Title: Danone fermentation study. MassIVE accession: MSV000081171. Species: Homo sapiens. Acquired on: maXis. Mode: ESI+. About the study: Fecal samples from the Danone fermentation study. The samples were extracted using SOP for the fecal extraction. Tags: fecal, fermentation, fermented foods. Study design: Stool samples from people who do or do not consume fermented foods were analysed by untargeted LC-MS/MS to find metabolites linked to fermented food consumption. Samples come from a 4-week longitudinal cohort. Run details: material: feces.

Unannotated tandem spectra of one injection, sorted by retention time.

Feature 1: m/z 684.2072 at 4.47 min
# MZ	RelativeIntensity
161.061	0.08
317.170	0.08
353.100	1.00
354.100	0.16
355.101	0.06
357.212	0.06
369.074	0.09
443.278	0.07
681.311	0.06
681.362	0.06

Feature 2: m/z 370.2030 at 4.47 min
# MZ	RelativeIntensity
105.029	0.36
123.081	0.30
132.011	0.37
150.094	0.21
185.042	0.28
208.972	0.22
329.179	0.28
352.239	0.20
355.257	0.27
370.200	1.00

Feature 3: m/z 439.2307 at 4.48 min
# MZ	RelativeIntensity
165.062	0.13
293.125	0.11
297.235	0.16
330.144	0.11
337.112	0.14
371.231	0.11
436.139	0.11
436.275	0.31
437.285	0.22
439.230	1.00

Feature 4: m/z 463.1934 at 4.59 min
# MZ	RelativeIntensity
185.065	0.04
304.197	0.06
307.157	0.06
322.222	0.04
347.112	0.06
447.298	0.04
461.182	0.07
461.237	0.07
461.288	0.09
463.194	1.00

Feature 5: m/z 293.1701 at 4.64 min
# MZ	RelativeIntensity
107.018	0.10
133.067	0.11
151.072	0.15
165.091	0.14
177.091	0.10
183.098	0.11
209.119	0.13
215.023	0.13
266.082	0.10
293.172	1.00

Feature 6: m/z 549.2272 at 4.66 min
# MZ	RelativeIntensity
233.077	0.08
261.105	0.07
334.219	0.08
337.104	1.00
338.105	0.29
489.215	0.07
533.378	0.07
546.341	0.09
547.357	0.61
549.233	0.32

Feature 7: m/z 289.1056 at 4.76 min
# MZ	RelativeIntensity
82.949	0.10
89.079	0.09
133.108	0.09
165.127	0.08
219.097	0.10
220.060	0.07
232.146	0.09
235.131	0.07
242.253	0.10
289.104	1.00

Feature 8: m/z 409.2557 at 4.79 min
# MZ	RelativeIntensity
121.113	0.08
131.122	0.08
245.112	0.08
252.202	0.08
263.216	0.07
326.235	0.09
377.021	0.07
407.127	0.07
407.240	0.10
409.254	1.00

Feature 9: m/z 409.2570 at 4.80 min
# MZ	RelativeIntensity
111.118	0.09
123.080	0.09
176.119	0.09
183.099	0.13
281.151	0.09
353.226	0.13
388.136	0.09
389.174	0.10
407.240	0.10
409.258	1.00

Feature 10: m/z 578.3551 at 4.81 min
# MZ	RelativeIntensity
227.131	0.10
261.109	0.28
262.109	0.08
336.178	0.07
337.105	1.00
338.097	0.15
365.138	0.32
366.158	0.09
543.323	0.08
575.347	0.10

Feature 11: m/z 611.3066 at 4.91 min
# MZ	RelativeIntensity
149.057	0.11
191.104	0.15
251.113	0.15
309.250	0.11
413.272	0.14
471.571	0.11
595.395	0.14
608.304	0.16
609.319	0.57
611.298	1.00

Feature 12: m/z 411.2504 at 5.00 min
# MZ	RelativeIntensity
146.111	0.01
155.084	0.01
169.028	0.01
184.076	0.01
218.054	0.01
374.283	0.01
375.303	0.01
409.121	0.01
409.245	0.01
411.251	1.00

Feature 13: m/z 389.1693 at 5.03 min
# MZ	RelativeIntensity
145.098	0.18
147.115	0.21
309.262	0.26
325.254	0.32
353.249	0.18
355.261	0.35
371.257	1.00
372.263	0.22
373.272	0.28
389.170	0.43

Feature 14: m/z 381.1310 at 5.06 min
# MZ	RelativeIntensity
105.037	0.06
195.139	0.07
199.005	0.06
243.073	0.07
259.095	0.11
261.051	0.06
379.118	0.06
379.199	0.06
379.244	0.10
381.127	1.00

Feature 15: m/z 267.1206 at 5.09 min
# MZ	RelativeIntensity
127.112	0.04
168.103	0.05
173.095	0.06
202.936	0.05
207.059	0.04
211.048	0.04
215.021	0.04
221.181	0.06
229.128	0.07
267.119	1.00

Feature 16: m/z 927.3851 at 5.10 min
# MZ	RelativeIntensity
247.151	0.07
507.229	0.05
687.301	0.07
747.325	0.06
807.338	0.14
867.365	0.23
868.378	0.17
923.011	0.30
924.024	0.10
927.380	1.00

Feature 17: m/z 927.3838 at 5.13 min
# MZ	RelativeIntensity
747.317	0.06
748.331	0.05
790.986	0.06
807.344	0.07
867.357	0.19
868.360	0.10
923.014	0.27
924.009	0.09
925.022	0.06
927.385	1.00

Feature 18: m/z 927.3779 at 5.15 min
# MZ	RelativeIntensity
163.075	0.06
353.158	0.06
474.962	0.06
627.270	0.08
687.307	0.08
807.350	0.14
867.379	0.22
923.011	0.55
924.007	0.19
927.382	1.00

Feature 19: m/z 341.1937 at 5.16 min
# MZ	RelativeIntensity
105.032	0.04
125.100	0.02
163.077	0.12
257.111	0.02
271.171	0.03
285.131	0.06
339.105	0.12
339.178	0.05
339.253	0.05
341.192	1.00

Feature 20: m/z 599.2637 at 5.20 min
# MZ	RelativeIntensity
142.938	0.46
261.111	0.31
311.126	1.00
312.127	0.28
365.136	0.23
497.210	0.14
596.319	0.16
596.364	0.14
597.270	0.18
597.334	0.23

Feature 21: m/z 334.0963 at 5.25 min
# MZ	RelativeIntensity
105.034	0.08
149.060	1.00
150.063	0.13
215.023	0.03
334.097	0.14

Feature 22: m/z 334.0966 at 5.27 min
# MZ	RelativeIntensity
105.034	0.11
149.060	1.00
150.063	0.15
334.097	0.13

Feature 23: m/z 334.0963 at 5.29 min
# MZ	RelativeIntensity
105.034	0.12
149.060	1.00
150.063	0.12
179.002	0.02
197.011	0.02
215.023	0.03
334.097	0.21

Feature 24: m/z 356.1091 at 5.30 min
# MZ	RelativeIntensity
105.034	0.22
147.118	0.03
149.060	1.00
179.000	0.04
197.012	0.05
215.020	0.08
229.195	0.03
285.063	0.04
311.081	0.06
356.109	0.25

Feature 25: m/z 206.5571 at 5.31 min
# MZ	RelativeIntensity
77.040	0.09
95.050	0.08
105.033	1.00
121.099	0.06
150.983	0.14
160.983	0.06
176.063	0.08
179.002	0.15
195.052	0.18
197.014	0.32

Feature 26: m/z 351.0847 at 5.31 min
# MZ	RelativeIntensity
86.064	0.07
121.102	0.07
135.114	0.11
149.061	1.00
150.064	0.08
203.132	0.08
300.026	0.07
349.127	0.09
349.199	0.15
351.081	0.75

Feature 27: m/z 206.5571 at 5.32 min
# MZ	RelativeIntensity
105.034	1.00
117.005	0.10
142.056	0.09
165.100	0.16
166.098	0.14
179.004	0.13
186.030	0.12
195.041	0.15
197.010	0.36
204.052	0.25

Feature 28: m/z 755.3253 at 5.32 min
# MZ	RelativeIntensity
261.039	0.11
337.103	0.60
338.105	0.13
437.186	0.09
440.279	0.14
441.214	1.00
442.218	0.26
443.204	0.15
752.470	0.09
753.438	0.22

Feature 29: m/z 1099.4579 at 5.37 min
# MZ	RelativeIntensity
337.105	0.07
619.296	0.08
800.363	0.06
859.386	0.07
920.400	0.08
979.417	0.11
980.412	0.08
1039.444	0.13
1040.453	0.06
1099.453	1.00

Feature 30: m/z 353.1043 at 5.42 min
# MZ	RelativeIntensity
143.009	0.03
149.060	0.04
225.120	0.02
233.030	0.02
233.078	1.00
234.081	0.09
353.099	0.81

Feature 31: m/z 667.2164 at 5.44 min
# MZ	RelativeIntensity
233.078	0.03
337.104	1.00
338.106	0.19
339.112	0.04
339.251	0.12
340.258	0.04
353.098	0.09
355.215	0.03
373.226	0.06
391.233	0.02

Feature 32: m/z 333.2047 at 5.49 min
# MZ	RelativeIntensity
105.040	0.06
149.036	0.07
149.059	1.00
150.064	0.19
165.058	0.05
257.104	0.04
304.159	0.04
331.177	0.07
331.228	0.05
333.202	0.53

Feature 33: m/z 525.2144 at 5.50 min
# MZ	RelativeIntensity
223.171	0.03
253.142	0.03
261.111	0.08
305.101	0.20
403.174	0.07
409.123	0.05
422.219	0.03
505.352	0.03
523.271	0.03
525.213	1.00

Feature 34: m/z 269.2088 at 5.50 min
# MZ	RelativeIntensity
83.043	0.05
124.083	0.05
155.000	0.04
215.184	0.04
219.091	0.04
227.060	0.08
233.177	0.04
251.201	0.05
259.104	0.06
269.210	1.00

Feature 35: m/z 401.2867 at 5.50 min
# MZ	RelativeIntensity
147.044	0.03
149.063	0.03
154.004	0.04
231.199	0.04
279.911	0.03
285.121	0.03
286.112	0.03
399.068	0.06
399.246	0.03
401.287	1.00

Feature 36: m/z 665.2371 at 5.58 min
# MZ	RelativeIntensity
127.069	0.02
335.121	0.05
337.104	0.85
338.109	0.14
339.113	0.03
351.067	0.04
351.120	1.00
352.122	0.22
353.123	0.05
663.429	0.04

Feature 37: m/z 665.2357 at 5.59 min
# MZ	RelativeIntensity
89.062	0.03
337.104	0.97
338.109	0.18
351.078	0.04
351.120	1.00
352.122	0.20
353.125	0.06
663.423	0.04

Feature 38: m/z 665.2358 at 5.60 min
# MZ	RelativeIntensity
335.127	0.03
336.134	0.03
337.104	0.81
338.107	0.15
351.119	1.00
352.126	0.19
353.125	0.05
661.633	0.03
662.379	0.03
663.435	0.08

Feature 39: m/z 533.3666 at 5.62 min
# MZ	RelativeIntensity
226.759	0.02
227.965	0.02
374.314	0.05
393.287	0.02
511.742	0.02
530.334	0.02
531.270	0.02
531.315	0.03
531.366	0.12
533.372	1.00

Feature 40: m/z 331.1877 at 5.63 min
# MZ	RelativeIntensity
105.047	0.04
143.081	0.04
149.060	1.00
163.077	0.11
187.114	0.04
201.052	0.05
233.090	0.04
269.187	0.04
329.250	0.06
331.191	0.54

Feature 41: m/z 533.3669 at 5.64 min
# MZ	RelativeIntensity
149.059	0.49
150.063	0.04
193.082	0.04
194.092	0.03
307.118	0.16
308.127	0.03
325.234	0.03
531.308	0.06
531.368	0.23
533.369	1.00

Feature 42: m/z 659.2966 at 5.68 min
# MZ	RelativeIntensity
89.060	0.02
147.032	0.03
289.119	0.06
337.108	0.13
345.124	0.03
345.181	1.00
346.184	0.17
639.727	0.02
657.252	0.02
657.786	0.02

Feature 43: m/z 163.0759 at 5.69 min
# MZ	RelativeIntensity
105.034	0.44
106.043	0.05
134.093	0.03
163.073	1.00

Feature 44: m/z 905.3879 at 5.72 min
# MZ	RelativeIntensity
137.098	0.09
291.113	0.11
381.182	0.11
409.210	0.09
485.240	0.17
598.812	0.13
605.278	0.10
785.329	0.11
845.370	0.10
905.387	1.00

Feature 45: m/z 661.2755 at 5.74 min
# MZ	RelativeIntensity
133.087	0.14
177.111	0.08
291.104	0.10
337.104	0.75
338.100	0.11
345.177	0.23
347.159	1.00
348.161	0.14
365.146	0.10
659.367	0.09

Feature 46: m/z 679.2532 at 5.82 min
# MZ	RelativeIntensity
337.104	1.00
338.109	0.20
339.113	0.03
365.137	0.53
366.138	0.14
676.404	0.08
676.904	0.06
677.407	0.03

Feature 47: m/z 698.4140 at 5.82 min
# MZ	RelativeIntensity
163.076	0.10
177.108	0.09
227.131	0.07
343.150	0.09
353.083	0.09
365.139	0.15
366.136	0.09
695.926	0.25
696.429	0.23
698.418	1.00

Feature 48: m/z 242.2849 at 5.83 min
# MZ	RelativeIntensity
105.033	0.31
150.986	0.07
161.128	0.04
177.014	0.07
179.060	0.06
182.988	0.09
197.004	0.05
212.977	0.05
225.179	0.04
242.286	1.00

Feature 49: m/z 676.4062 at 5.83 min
# MZ	RelativeIntensity
337.104	1.00
338.107	0.15
365.135	0.57
366.142	0.09
673.927	0.03
674.425	0.04
676.404	0.13

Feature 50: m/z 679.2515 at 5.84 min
# MZ	RelativeIntensity
337.104	1.00
338.107	0.16
339.112	0.03
365.135	0.70
366.139	0.10
676.402	0.11
676.902	0.04
677.407	0.04

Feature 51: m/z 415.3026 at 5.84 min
# MZ	RelativeIntensity
129.033	0.05
142.946	0.05
147.114	0.05
215.983	0.05
253.085	0.06
384.786	0.05
397.318	0.11
413.254	0.05
413.310	0.06
415.303	1.00

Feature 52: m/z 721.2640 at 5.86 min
# MZ	RelativeIntensity
163.074	0.17
164.080	0.08
365.136	1.00
366.137	0.28
375.194	0.05
379.117	0.53
380.122	0.06
409.207	0.04
718.445	0.06
719.396	0.05

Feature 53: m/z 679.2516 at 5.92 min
# MZ	RelativeIntensity
335.221	0.03
337.104	0.61
337.206	0.03
338.105	0.10
339.111	0.03
365.135	1.00
366.140	0.17
367.146	0.04
676.403	0.03

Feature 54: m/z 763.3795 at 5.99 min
# MZ	RelativeIntensity
146.981	0.04
221.055	0.04
321.144	0.08
322.152	0.03
365.136	0.24
366.143	0.07
421.233	1.00
422.236	0.18
423.094	0.04
423.240	0.04

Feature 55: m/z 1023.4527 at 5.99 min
# MZ	RelativeIntensity
142.937	0.04
339.157	0.18
343.225	0.04
365.135	1.00
366.138	0.21
676.284	0.04
679.294	0.03
681.306	0.31
682.314	0.08
683.306	0.04

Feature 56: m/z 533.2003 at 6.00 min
# MZ	RelativeIntensity
105.034	0.07
163.075	0.12
197.013	0.03
301.109	0.04
362.128	1.00
363.132	0.14
399.110	0.07
503.138	0.09
504.143	0.03
521.147	0.05

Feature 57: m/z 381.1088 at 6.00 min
# MZ	RelativeIntensity
95.083	0.06
105.028	0.07
164.073	0.07
173.134	0.06
205.996	0.06
339.158	0.06
361.206	0.07
361.269	0.06
378.724	0.11
381.105	1.00

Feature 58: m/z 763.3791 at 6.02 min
# MZ	RelativeIntensity
89.059	0.09
133.087	0.13
146.983	0.10
321.143	0.10
365.135	1.00
366.141	0.20
421.231	0.94
422.235	0.20
427.109	0.11
437.083	0.13

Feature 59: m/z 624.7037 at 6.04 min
# MZ	RelativeIntensity
89.060	0.11
133.085	0.11
144.078	0.05
177.111	0.07
254.147	0.04
291.232	0.05
365.136	0.57
366.139	0.11
623.048	0.17
624.701	1.00

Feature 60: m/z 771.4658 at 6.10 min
# MZ	RelativeIntensity
89.060	0.03
133.086	0.06
177.112	0.03
221.138	0.03
247.206	0.02
291.233	0.02
760.976	0.02
768.985	0.30
769.488	0.27
771.465	1.00
